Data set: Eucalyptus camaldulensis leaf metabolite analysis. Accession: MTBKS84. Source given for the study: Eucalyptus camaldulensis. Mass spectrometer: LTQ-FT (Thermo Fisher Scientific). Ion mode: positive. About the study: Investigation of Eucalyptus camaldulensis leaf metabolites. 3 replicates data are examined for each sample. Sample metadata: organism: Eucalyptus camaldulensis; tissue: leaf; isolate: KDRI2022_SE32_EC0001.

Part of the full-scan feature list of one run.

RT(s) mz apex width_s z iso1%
1498 668.137 3.3e4 13 - -
1498 376.028 3.2e4 83 - -
1498 498.255 3.2e4 12 - -
1498 669.198 3.1e4 13 - -
1498 657.127 2.9e4 11 1 26
1498 635.145 2.9e4 9 - -
1498 647.216 2.7e4 9 - -
1498 804.127 2.2e4 19 - -
1498 664.243 2.0e4 6 - -
1498 825.255 1.5e4 8 - -
1498 616.262 1.3e4 7 - -
1498 651.110 1.3e4 11 - -
1498 324.111 1.2e4 9 - -
1498 937.344 1.1e4 13 - -
1500 501.198 1.7e4 9 - -
1500 673.092 1.6e4 13 - -
1500 679.109 1.1e4 7 - -
1504 581.151 1.8e4 8 - -
1504 526.250 1.4e4 16 - -
1504 471.184 1.3e4 6 - -
1505 429.137 1.8e4 6 - -
1507 227.127 1.9e4 14 - -
1507 511.125 1.3e4 19 - -
1507 271.188 1.3e4 25 - -
1507 463.179 1.1e4 8 - -
1508 733.207 3.5e4 8 1 35
1508 734.268 2.4e4 8 - -
1508 417.174 2.2e4 10 - -
1508 405.174 1.8e4 18 - -
1508 729.314 1.7e4 6 - -
1508 739.225 1.6e4 7 - -
1508 510.255 1.2e4 7 - -
1508 515.211 1.1e4 14 - -
1510 406.213 5.9e4 11 1 18
1510 408.155 2.6e4 7 - -
1510 602.242 2.2e4 7 2 56
1510 400.218 2.0e4 12 - -
1510 609.272 1.5e4 41 - -
1510 625.277 1.1e4 58 - -
1511 412.218 2.9e4 12 - -
